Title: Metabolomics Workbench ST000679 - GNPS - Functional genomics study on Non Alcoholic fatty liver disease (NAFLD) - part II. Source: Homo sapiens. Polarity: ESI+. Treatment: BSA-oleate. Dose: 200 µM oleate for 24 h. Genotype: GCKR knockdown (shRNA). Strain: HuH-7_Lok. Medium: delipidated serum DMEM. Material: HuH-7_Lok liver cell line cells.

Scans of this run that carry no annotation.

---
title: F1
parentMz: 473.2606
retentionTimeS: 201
MZ: [59.0621,88.0751,88.0817,88.1127,102.1287,103.0840,103.1333,195.0618,301.1390,336.1789,337.1891,338.1815,353.2250,353.2410,413.2188,413.2679,415.2593,415.2780,438.3370,455.3340,456.3549,473.2648]
relInt: [10,1,1,21,2,1,1,1,3,1,1,4,1,2,1,13,1,1,1,1,1,100]

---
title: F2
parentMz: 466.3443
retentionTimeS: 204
MZ: [59.0627,136.0407,302.1452,349.2371,365.2194,365.2355,383.2358,405.2399,406.2289,406.2519,408.2915,408.3049,417.3345,425.1188,448.2783,449.1270,449.1408,449.3928,466.3466]
relInt: [31,3,1,14,2,2,5,3,10,1,26,16,2,5,5,6,4,5,100]

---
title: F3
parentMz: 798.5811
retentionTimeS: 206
MZ: [149.0219,167.0339,261.1471,279.1595,391.2823,408.2937,780.5160,798.5742]
relInt: [15,5,3,7,100,30,2,25]

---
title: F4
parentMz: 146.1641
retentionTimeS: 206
MZ: [58.0672,72.0820,75.0921,84.0813,104.9927,112.1113,129.1389,146.1645]
relInt: [9,97,5,21,2,36,29,100]

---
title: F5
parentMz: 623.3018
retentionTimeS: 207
MZ: [59.0618,233.0814,336.3213,563.2346,563.2911,565.3599,623.2965]
relInt: [9,1,2,9,9,2,100]

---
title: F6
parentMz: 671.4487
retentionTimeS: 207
MZ: [301.1385,393.2970,671.4443]
relInt: [8,100,25]

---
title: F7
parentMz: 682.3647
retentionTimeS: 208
MZ: [59.0618,133.0666,177.1026,237.1544,413.2649,429.1687,531.2653,531.2839,581.2294,581.2838,609.2891,637.2770,637.2921,637.3267,637.3456,665.3095,665.3329,665.3597,682.3714]
relInt: [2,3,1,2,2,1,4,8,1,2,1,1,2,1,10,6,5,4,100]

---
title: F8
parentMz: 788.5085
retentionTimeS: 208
MZ: [59.0643,184.0722,185.0759,286.1725,313.2715,397.2889,397.3031,398.2999,398.3357,477.3502,611.4650,629.4969,647.4990,729.4683,770.4897,770.5095,770.5454,771.3782,771.5853,788.5003]
relInt: [3,9,1,1,2,2,1,5,2,2,3,2,5,1,2,5,1,2,5,100]

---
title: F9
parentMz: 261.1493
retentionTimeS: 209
MZ: [98.9757,99.9776,139.9998,141.0064,158.9986,159.0375,160.0001,160.0361,201.0501,201.0961,220.0561,244.1572]
relInt: [100,35,26,12,13,19,28,13,24,48,15,5]

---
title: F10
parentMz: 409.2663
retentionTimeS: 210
MZ: [57.0706,71.0864,149.0232,150.0257,167.0321,168.0365,221.1724,262.1440,279.1566,280.1624,289.2510,317.2921,349.2424,391.2864,391.3219,392.2878,392.3196,409.2606]
relInt: [3,3,83,43,10,11,3,4,4,13,2,10,38,3,5,100,3,9]

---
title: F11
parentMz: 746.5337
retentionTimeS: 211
MZ: [89.0586,133.0596,177.0879,184.0724,338.3424,356.3526,427.1665,547.3441,587.4798,605.5305,605.5704,631.5648,728.4745,728.5173,746.5381]
relInt: [1,1,7,6,7,8,2,1,2,1,2,4,4,13,100]

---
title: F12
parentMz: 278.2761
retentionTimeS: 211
MZ: [98.9765,121.0285,149.0226,158.0112,159.0041,205.0851,236.1252,243.1232,261.2429]
relInt: [8,4,100,22,2,29,3,3,6]

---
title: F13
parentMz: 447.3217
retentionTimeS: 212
MZ: [59.0626,149.0237,167.0322,301.1391,348.3266,351.2514,364.1979,365.2276,369.1994,384.3545,387.2523,387.2859,406.3260,412.3585,429.3805,447.3249]
relInt: [51,8,4,2,2,2,2,4,3,3,20,7,3,2,2,100]

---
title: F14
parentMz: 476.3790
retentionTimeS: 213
MZ: [86.0733,88.1124,89.0581,133.0833,177.1069,198.1113,310.1497,326.3234,327.3070,393.2397,394.2914,415.7811,418.2318,440.3725,441.3189,458.2153,458.3855,459.1827,459.2847,459.3218,459.3633,459.3914]
relInt: [21,100,8,11,19,15,10,13,14,14,10,7,7,12,13,13,37,8,60,15,8,8]

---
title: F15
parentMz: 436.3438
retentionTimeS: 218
MZ: [59.0618,71.0868,113.1328,149.0223,167.0331,261.0409,261.1494,279.1587,365.3206,376.2618,377.1263,383.3316,385.3492,391.2842,401.3403,419.3580,436.3419]
relInt: [2,2,2,41,7,1,3,9,5,1,4,10,2,49,8,13,100]

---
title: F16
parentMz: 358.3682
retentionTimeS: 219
MZ: [59.0636,60.0437,88.0752,152.0604,228.0995,229.0396,256.9621,298.3034,298.3169,309.2758,310.3484,313.3200,322.3437,340.3588,341.0940,358.3670]
relInt: [1,1,1,2,2,1,8,4,2,1,6,1,7,33,40,100]

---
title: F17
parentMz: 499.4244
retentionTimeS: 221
MZ: [59.0629,59.0863,184.0844,220.1378,221.1190,389.2482,413.2594,413.2818,439.2498,458.2727,458.2893,499.4265]
relInt: [22,1,4,2,2,1,4,2,5,1,3,100]

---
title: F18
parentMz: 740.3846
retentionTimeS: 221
MZ: [88.1121,381.2947,382.3062,413.2594,414.2616,414.3011,557.4670,599.4579,723.3813,723.4155,740.3902]
relInt: [13,4,2,1,1,1,1,2,1,1,100]

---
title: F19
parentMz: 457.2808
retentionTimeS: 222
MZ: [59.0633,155.0310,285.1678,289.0988,323.2249,337.2438,341.2462,345.1588,368.3379,375.2621,397.2912,399.2589,401.2242,415.2614,416.2755,422.3633,439.3051,439.3665,440.2624,440.3628,440.3806,457.2788]
relInt: [2,1,2,2,40,4,2,4,2,1,26,1,14,1,3,2,1,1,2,1,1,100]

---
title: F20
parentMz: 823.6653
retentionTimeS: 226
MZ: [423.3226,823.6564]
relInt: [100,84]

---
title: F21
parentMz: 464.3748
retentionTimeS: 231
MZ: [59.0633,74.0974,88.1156,147.0683,149.0238,343.0179,362.9266,363.2579,381.2241,406.2717,423.1369,423.3198,429.0838,429.3992,431.0827,447.1151,447.2707,447.2925,447.3612,464.3728]
relInt: [2,62,2,2,2,5,2,3,2,1,1,17,4,1,6,7,2,2,2,100]

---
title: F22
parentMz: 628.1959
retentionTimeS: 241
MZ: [73.0472,207.0282,223.0629,237.1215,238.1542,241.0733,266.9948,267.0097,281.0535,297.0845,341.0164,355.0729,355.2099,371.1018,389.1119,413.2833,414.2709,429.0854,445.1159,568.3908,611.1759,628.1935]
relInt: [6,11,34,9,32,8,12,15,32,13,36,94,7,100,8,6,7,24,28,7,14,85]

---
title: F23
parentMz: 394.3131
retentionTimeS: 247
MZ: [57.0724,71.0865,72.0907,113.1321,114.1363,149.0229,150.0262,151.0280,152.0308,167.0331,168.0367,169.0387,170.0415,263.1539,264.1577,280.1618,281.1649,282.1678]
relInt: [3,5,2,3,3,64,83,100,36,6,10,16,6,2,3,3,10,11]

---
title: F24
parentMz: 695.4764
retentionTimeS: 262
MZ: [59.0619,163.1116,184.0741,219.1737,305.1742,566.3083,566.3375,580.5420,583.2504,622.3875,639.3173,678.4446,678.4695,678.5233,695.4795]
relInt: [2,2,2,41,1,1,1,28,1,2,3,1,1,1,100]

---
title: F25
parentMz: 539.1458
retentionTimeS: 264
MZ: [207.0227,208.0290,223.0601,224.0638,261.1156,261.1341,265.0224,281.0516,281.0607,282.0514,293.1974,298.0802,298.0920,378.1302,481.2722,495.3103,522.0929,522.1196]
relInt: [14,3,85,100,78,19,12,63,24,92,8,4,18,9,23,26,11,97]

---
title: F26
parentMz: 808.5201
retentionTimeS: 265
MZ: [184.0742,309.2421,385.2734,619.4835,625.4595,625.4881,649.5084,667.5110,667.5372,667.5511,721.4499,721.4816,749.4506,749.4904,755.4593,755.4943,765.4758,773.4665,773.5198,790.5287,790.5688,791.4891]
relInt: [12,100,96,4,3,5,4,3,5,5,6,5,5,3,3,3,3,19,7,15,6,54]

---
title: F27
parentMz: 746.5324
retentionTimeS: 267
MZ: [184.0729,219.1729,728.5265,746.5343]
relInt: [17,1,29,100]

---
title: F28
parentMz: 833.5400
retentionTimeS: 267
MZ: [163.1113,184.0727,219.1740,413.2754,524.2832,542.3008,580.3361,592.2646,598.3508,648.3174,686.3602,704.3961,760.4549,770.5252,771.4638,775.5267,798.5121,815.5369,816.5132,830.8856,830.9222,833.5435]
relInt: [2,2,6,1,1,1,2,2,11,1,2,7,22,1,1,1,1,4,13,1,1,100]

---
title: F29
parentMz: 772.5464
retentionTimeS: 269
MZ: [184.0725,518.3358,588.4687,589.4823,613.4899,631.5013,713.4684,754.5395,772.5463]
relInt: [12,1,1,1,1,1,1,13,100]

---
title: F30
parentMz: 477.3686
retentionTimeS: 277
MZ: [59.0626,159.0799,213.1618,215.1400,223.0506,243.1719,271.2037,279.1133,305.0327,335.1755,361.0961,417.1598,477.3678]
relInt: [4,2,3,8,12,2,15,21,11,49,36,100,14]

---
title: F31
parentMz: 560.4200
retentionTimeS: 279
MZ: [88.1126,165.0909,255.1577,287.1929,313.2724,501.3320,525.4102,525.4409,543.3563,560.4227]
relInt: [18,1,1,8,4,4,7,4,1,100]

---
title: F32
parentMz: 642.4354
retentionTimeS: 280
MZ: [119.0850,223.0520,280.1208,357.2538,453.3669,456.1176,456.1360,457.1403,487.3432,505.3687,509.1876,511.1800,512.1997,513.2007,568.2505,568.2753,569.2593,621.3104,624.3196,625.3243,625.4055,625.4340]
relInt: [5,3,2,2,3,3,2,2,6,5,3,3,8,11,4,3,12,6,8,100,24,7]

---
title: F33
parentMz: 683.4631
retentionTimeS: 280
MZ: [335.1775,336.1837,454.1271,455.1310,500.4475,509.1867,510.1879,511.1915,566.2529,567.2543,621.3203,622.2968,622.3208,623.3186,624.4358,643.2852]
relInt: [2,3,4,4,7,3,12,22,8,22,3,4,12,100,12,3]

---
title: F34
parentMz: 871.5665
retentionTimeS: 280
MZ: [184.0719,185.0665,250.1608,251.0977,251.1346,251.1480,251.1802,251.1973,621.3059,643.2878,643.3168,683.5159,688.5138,811.5526,812.4937,815.4373,827.4983,853.5490,853.5810,853.6207]
relInt: [46,7,13,4,4,17,17,17,7,62,21,21,57,54,31,15,47,79,100,32]

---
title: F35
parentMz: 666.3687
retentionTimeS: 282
MZ: [335.1786,433.1528,453.1224,509.1851,565.2474,621.3107,666.3689]
relInt: [2,2,3,12,10,98,100]

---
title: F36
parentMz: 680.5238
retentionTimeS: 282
MZ: [59.0625,60.0650,60.0831,184.0723,271.2024,279.1129,335.1771,453.1237,509.1841,565.2485,621.3105,622.3143,678.1994,680.5211]
relInt: [46,4,2,17,2,3,4,5,18,15,100,6,6,21]

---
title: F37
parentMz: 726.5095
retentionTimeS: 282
MZ: [184.0725,339.2883,585.4857,643.2880,644.2933,685.2054,685.2354,726.5062]
relInt: [14,2,8,3,44,1,5,100]

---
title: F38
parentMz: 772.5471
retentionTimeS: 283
MZ: [184.0725,589.4786,621.3039,621.3256,631.4941,713.4788,754.5281,772.5480]
relInt: [12,2,1,1,1,2,23,100]

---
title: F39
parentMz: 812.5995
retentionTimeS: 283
MZ: [184.0725,191.1487,310.2361,311.2704,312.2554,313.2513,387.2773,388.2996,535.4627,535.4883,621.3099,627.5046,627.5370,653.4729,671.4934,753.4645,777.5064,780.5234,794.4727,794.5643,795.4314,795.5039]
relInt: [70,5,5,5,10,6,10,7,10,7,13,10,65,7,8,16,11,5,5,100,7,17]

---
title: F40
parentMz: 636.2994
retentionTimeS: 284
MZ: [184.0731,495.4158,495.4468,509.1721,521.4617,565.2646,619.2869,621.2917,621.3166]
relInt: [33,30,68,56,23,100,43,22,52]

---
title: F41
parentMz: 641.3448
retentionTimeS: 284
MZ: [455.1296,510.1882,511.1909,512.1926,567.2531,568.2571,623.3171,624.3206,641.3476]
relInt: [3,2,10,14,5,14,7,100,22]

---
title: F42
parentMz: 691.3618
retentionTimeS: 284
MZ: [69.0471,71.0610,184.0710,301.1428,413.2618,576.5097,621.3156,643.3176,673.4983,691.3613]
relInt: [1,13,9,2,8,2,1,1,2,100]

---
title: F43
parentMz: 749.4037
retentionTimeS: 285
MZ: [87.0565,129.1014,129.1411,184.0715,185.0730,494.3138,643.2958,731.4912,731.5330,731.5720,749.4044]
relInt: [8,51,5,77,9,4,8,3,10,4,100]

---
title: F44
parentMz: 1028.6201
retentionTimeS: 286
MZ: [391.2876,509.1823,565.2460,621.3118,638.3408,1028.6053]
relInt: [2,5,10,100,36,15]

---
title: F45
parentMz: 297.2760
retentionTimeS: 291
MZ: [121.0288,122.0344,149.0230,150.0262,205.0859,206.0881,247.2437,265.2514,280.1639,297.2775]
relInt: [3,2,100,88,7,22,6,8,30,17]

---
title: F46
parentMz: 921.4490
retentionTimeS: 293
MZ: [301.1418,643.2951,921.4466]
relInt: [24,100,83]

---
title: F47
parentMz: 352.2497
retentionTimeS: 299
MZ: [59.0628,71.0887,74.0976,86.1032,102.0883,149.0254,269.1570,279.1094,335.2022,335.3026,352.2478]
relInt: [7,3,100,3,4,4,6,6,7,14,66]

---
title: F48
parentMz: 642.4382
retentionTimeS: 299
MZ: [105.0676,385.2923,505.3501,505.3796,519.3261,582.2739,607.4713,625.3253,625.4078,625.4835,642.4342]
relInt: [9,11,7,2,3,4,4,3,100,4,81]

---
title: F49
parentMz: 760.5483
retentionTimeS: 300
MZ: [184.0721,496.3388,601.5167,619.5228,702.5079,742.5354,760.5571]
relInt: [20,1,15,4,27,62,100]

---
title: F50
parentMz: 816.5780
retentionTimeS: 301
MZ: [184.0722,219.1730,220.1762,631.3348,633.5049,659.3871,675.5159,686.3748,686.4417,687.3806,757.4948,758.5469,771.4966,780.5526,782.5693,798.5589,799.5334,816.5688]
relInt: [18,3,1,1,1,3,1,1,1,3,1,1,1,2,14,31,3,100]

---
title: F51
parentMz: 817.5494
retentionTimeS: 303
MZ: [163.1111,184.0712,219.1729,346.1778,364.1869,470.2317,526.2928,576.2684,582.3537,632.3317,688.3968,713.4997,744.4557,783.5729,799.5423,799.5734,800.5195,817.5496]
relInt: [6,2,19,2,5,9,11,5,2,14,51,1,28,1,1,2,11,100]

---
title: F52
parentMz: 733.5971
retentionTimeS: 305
MZ: [184.0732,675.5440,733.5870]
relInt: [25,100,19]

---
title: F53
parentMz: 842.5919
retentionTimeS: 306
MZ: [184.0734,659.5311,697.5275,700.4576,712.4634,783.4743,783.5359,784.5524,806.5796,808.5871,824.5816,842.5926]
relInt: [18,1,1,1,3,1,1,3,1,13,32,100]

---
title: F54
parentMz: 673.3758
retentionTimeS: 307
MZ: [59.0620,119.0879,184.0706,301.1514,369.3569,575.4893,656.4750]
relInt: [16,22,100,47,72,33,18]

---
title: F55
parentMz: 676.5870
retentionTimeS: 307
MZ: [124.9997,184.0731,185.0759,658.5363,674.3892]
relInt: [4,100,27,6,3]

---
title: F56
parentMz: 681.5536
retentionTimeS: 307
MZ: [59.0626,184.0718,185.0757,186.0778,433.1643,468.4676,474.4603,498.4903,509.1840,565.2405,621.3105,622.4852,664.4636]
relInt: [4,42,22,18,4,15,9,43,9,6,77,100,5]

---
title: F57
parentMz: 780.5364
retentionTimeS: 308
MZ: [184.0725,185.0771,264.2680,502.4889,520.5078,537.3320,537.3555,550.3489,593.3911,621.4235,621.4758,622.3981,639.4748,639.5060,639.5315,650.4383,682.5605,698.5219,698.5469,700.5645,762.5038,780.5396]
relInt: [11,1,3,1,3,1,1,3,1,1,1,1,2,2,1,1,14,2,1,5,2,100]

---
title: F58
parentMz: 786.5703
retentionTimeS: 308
MZ: [184.0729,645.5408,728.5217,768.5574,786.5709]
relInt: [21,2,78,36,100]

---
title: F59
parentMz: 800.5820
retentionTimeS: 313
MZ: [184.0722,339.2910,528.3378,546.3633,617.4518,617.5178,640.3823,641.5117,741.4445,741.5056,742.5394,764.5297,766.5303,782.5652,798.0208,800.5722]
relInt: [12,1,1,1,4,1,1,3,3,1,1,1,1,17,1,100]

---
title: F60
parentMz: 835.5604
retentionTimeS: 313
MZ: [184.0699,219.1740,308.1222,336.1852,364.1833,493.4948,522.3560,526.2939,575.5146,582.3511,652.5211,688.3863,723.5446,744.4648,775.4796,775.5086,776.5795,777.5848,778.5543,786.4954,817.5802,835.5638]
relInt: [3,6,3,1,13,1,1,4,2,6,1,2,4,2,2,1,5,35,1,1,3,100]

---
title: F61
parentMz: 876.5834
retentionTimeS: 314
MZ: [184.0742,311.2552,385.2741,577.5214,599.5004,603.5389,818.6079,858.5901,859.5348,876.5786]
relInt: [3,2,2,9,80,5,3,3,14,100]

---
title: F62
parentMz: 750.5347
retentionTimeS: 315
MZ: [146.9817,184.0728,496.3392,545.4575,567.4384,691.4339,748.1059]
relInt: [7,26,7,16,91,100,4]

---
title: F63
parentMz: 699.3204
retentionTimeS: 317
MZ: [146.9803,184.0735,516.4686,640.4674]
relInt: [2,3,44,100]
